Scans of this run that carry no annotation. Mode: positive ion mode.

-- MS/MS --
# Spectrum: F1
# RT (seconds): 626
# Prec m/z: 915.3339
m/z,Abundance [%]
609.865,8
610.872,67
611.879,70
612.886,48
613.891,19
614.896,3
915.330,100

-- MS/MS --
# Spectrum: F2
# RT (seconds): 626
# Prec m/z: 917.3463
m/z,Abundance [%]
610.883,4
611.878,22
612.883,100
613.890,77
614.895,14
914.396,4
917.342,85

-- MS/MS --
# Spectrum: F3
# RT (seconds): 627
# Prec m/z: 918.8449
m/z,Abundance [%]
88.114,4
612.885,11
613.890,100
614.896,33
918.849,11

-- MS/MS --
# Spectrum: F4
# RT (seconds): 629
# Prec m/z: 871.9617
m/z,Abundance [%]
369.348,14
370.360,10
537.492,29
551.496,67
571.468,9
573.494,22
574.481,25
574.501,9
575.497,100
576.512,48
577.519,17
578.514,9
589.478,13
589.526,26
599.500,27
600.513,9
601.537,18
629.546,14
784.559,15
784.602,60
853.713,16
854.743,11

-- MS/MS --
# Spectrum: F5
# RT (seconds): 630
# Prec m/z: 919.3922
m/z,Abundance [%]
612.887,7
613.891,70
614.894,100
615.899,11

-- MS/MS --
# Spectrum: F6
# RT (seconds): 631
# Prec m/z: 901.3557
m/z,Abundance [%]
263.237,4
339.289,4
551.502,4
575.502,8
576.506,4
577.519,21
578.521,12
599.502,38
600.507,23
601.519,100
602.522,57
603.534,95
604.538,52
605.549,8
606.553,6
627.533,22
628.538,15
866.766,4
883.773,22
884.778,29

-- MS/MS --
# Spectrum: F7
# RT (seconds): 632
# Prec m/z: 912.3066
m/z,Abundance [%]
287.238,1
579.544,1
591.533,9
593.550,1
601.508,1
606.841,2
607.858,16
608.859,21
609.867,19
610.875,13
611.498,1
611.879,11
612.882,6
613.522,3
613.888,2
625.518,2
628.601,1
639.528,2
895.761,2
895.790,1
905.763,5
912.314,100

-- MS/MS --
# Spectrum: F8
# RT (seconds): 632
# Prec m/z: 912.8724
m/z,Abundance [%]
264.269,7
287.236,9
327.291,6
565.514,7
577.517,10
579.537,13
591.533,100
593.555,13
608.860,19
609.864,20
610.871,18
611.504,17
611.880,11
612.883,7
613.517,24
625.521,23
628.600,10
630.623,22
632.629,19
639.536,20
894.859,22
895.775,38

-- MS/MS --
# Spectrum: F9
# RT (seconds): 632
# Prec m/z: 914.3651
m/z,Abundance [%]
592.537,3
599.507,4
601.518,13
608.861,7
609.865,87
610.872,100
611.877,70
612.884,39
613.890,13
615.535,20
617.550,22
629.552,4
897.785,7

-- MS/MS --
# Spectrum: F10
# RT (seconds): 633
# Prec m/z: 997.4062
m/z,Abundance [%]
88.113,100
89.117,10
102.127,10
369.348,13
634.624,4
937.635,3
962.708,10
980.675,3
980.708,31
980.746,5
997.415,66

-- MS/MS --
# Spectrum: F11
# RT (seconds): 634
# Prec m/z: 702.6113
m/z,Abundance [%]
147.116,6
161.130,6
175.146,4
189.162,4
255.209,4
257.228,5
273.261,6
297.262,4
369.351,35
381.350,81
383.367,100
702.613,71

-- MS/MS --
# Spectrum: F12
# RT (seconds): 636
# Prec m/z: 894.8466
m/z,Abundance [%]
88.113,21
239.239,1
247.243,1
265.251,1
339.292,1
549.486,1
552.510,1
575.503,4
577.515,10
578.527,2
578.885,1
579.090,1
579.278,2
579.526,3
603.531,10
605.547,2
847.675,1
859.733,1
876.815,1
877.717,2
894.841,100

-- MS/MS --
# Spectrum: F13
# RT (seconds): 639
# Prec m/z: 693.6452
m/z,Abundance [%]
369.351,28
370.355,89
371.359,100
372.362,42
676.600,4

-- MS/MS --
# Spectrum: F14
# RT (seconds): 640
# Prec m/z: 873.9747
m/z,Abundance [%]
184.077,13
263.237,11
552.493,13
573.504,12
574.488,28
575.510,100
576.502,56
576.521,21
577.514,27
578.518,24
591.531,10
599.507,26
600.510,69
601.521,60
602.526,17
603.526,12
786.601,48
786.626,10
856.737,29
856.761,52
856.790,18
856.805,21

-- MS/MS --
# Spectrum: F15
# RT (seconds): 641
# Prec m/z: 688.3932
m/z,Abundance [%]
222.799,6
222.903,4
227.182,9
233.229,4
317.228,3
369.331,4
369.353,100
370.357,25
384.372,8
671.442,7

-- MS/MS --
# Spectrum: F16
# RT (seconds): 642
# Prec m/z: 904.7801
m/z,Abundance [%]
575.500,9
576.502,8
577.510,10
578.520,7
579.523,7
601.516,15
602.520,48
603.527,73
604.536,84
605.540,100
606.552,44
607.555,52
629.547,3
630.551,11
631.557,18
887.794,23
901.912,4

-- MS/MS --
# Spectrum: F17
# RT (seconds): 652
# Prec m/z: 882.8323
m/z,Abundance [%]
239.235,1
551.504,2
552.503,4
553.506,3
554.506,1
577.517,9
578.522,3
579.531,18
580.532,12
581.538,11
582.543,8
583.545,7
603.614,1
605.550,9
606.549,1
606.564,1
607.555,6
608.559,13
609.572,11
609.619,1
880.016,1
882.831,100

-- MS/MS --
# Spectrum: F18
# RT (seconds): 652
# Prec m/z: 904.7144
m/z,Abundance [%]
265.253,3
575.502,14
577.518,44
579.533,4
603.532,86
605.547,100
607.563,38
631.564,48
887.804,11
901.922,6

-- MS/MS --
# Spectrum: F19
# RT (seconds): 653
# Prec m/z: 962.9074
m/z,Abundance [%]
88.114,3
102.129,21
114.091,1
369.351,1
579.535,1
682.579,1
843.724,5
927.784,1
945.804,3
962.902,100

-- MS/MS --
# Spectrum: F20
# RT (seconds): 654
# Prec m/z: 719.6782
m/z,Abundance [%]
397.382,69
398.386,100

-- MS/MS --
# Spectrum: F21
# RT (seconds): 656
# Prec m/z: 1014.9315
m/z,Abundance [%]
88.114,2
102.129,17
166.096,1
369.352,4
445.365,2
579.521,1
579.540,3
646.454,1
677.672,1
865.540,2
866.775,1
866.813,11
871.771,2
872.745,1
872.774,1
979.719,1
996.883,1
1011.665,1
1014.933,100

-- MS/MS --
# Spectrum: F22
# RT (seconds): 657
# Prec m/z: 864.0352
m/z,Abundance [%]
562.525,15
562.552,6
563.538,37
564.540,100
565.552,19
566.561,21
577.519,8
578.512,6
589.559,21
590.557,50
603.536,7
604.541,12
762.605,3
846.803,29

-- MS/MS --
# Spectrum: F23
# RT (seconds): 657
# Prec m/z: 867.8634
m/z,Abundance [%]
253.253,3
579.532,70
580.536,100
582.113,4
865.025,4

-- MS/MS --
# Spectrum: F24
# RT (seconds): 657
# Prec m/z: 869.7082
m/z,Abundance [%]
579.532,15
580.537,60
581.540,100
582.543,79

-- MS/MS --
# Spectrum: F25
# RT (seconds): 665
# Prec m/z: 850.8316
m/z,Abundance [%]
549.519,6
551.522,69
577.523,100
591.574,5
605.547,7
815.654,5
815.832,4
817.641,4
833.770,4
833.798,8

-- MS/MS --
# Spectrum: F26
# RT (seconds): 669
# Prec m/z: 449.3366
m/z,Abundance [%]
59.063,97
102.127,5
449.341,100

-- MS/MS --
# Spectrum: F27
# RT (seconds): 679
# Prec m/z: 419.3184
m/z,Abundance [%]
57.073,19
85.103,30
127.146,9
149.024,100
149.044,60
275.165,54

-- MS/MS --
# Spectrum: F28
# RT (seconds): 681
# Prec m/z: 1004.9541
m/z,Abundance [%]
59.064,1
88.114,12
369.347,2
369.360,1
370.351,3
987.811,2
1001.780,2
1002.975,1
1004.950,100

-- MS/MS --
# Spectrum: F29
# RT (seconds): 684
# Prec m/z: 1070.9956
m/z,Abundance [%]
88.113,2
100.114,2
102.128,15
175.147,1
184.079,2
367.340,2
369.328,1
369.349,5
370.357,2
663.449,8
680.482,2
680.508,1
702.651,2
1036.034,1
1053.810,2
1053.854,2
1054.095,4
1067.490,2
1071.003,100

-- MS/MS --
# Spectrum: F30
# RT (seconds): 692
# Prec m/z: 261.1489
m/z,Abundance [%]
54.988,5
56.969,4
98.976,100
99.976,12
99.987,7
140.001,16
141.004,12
141.052,4
158.012,4
158.995,20
159.036,11
159.999,20
160.011,4
160.038,13
177.006,6
201.027,13
201.060,8
201.093,5
218.975,4
220.058,5
226.172,9
242.967,8

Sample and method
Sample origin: Rattus norvegicus
Time: 52 weeks of diet
Method: reversed phase LC-QTOF
Genotype: low capacity runner
Material: plasma
Feeding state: Fed
Treatment: ad libitum feeding
Dataset: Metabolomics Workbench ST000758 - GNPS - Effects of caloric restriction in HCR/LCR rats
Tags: Metabolomics Workbench, ST000758, MS analysis
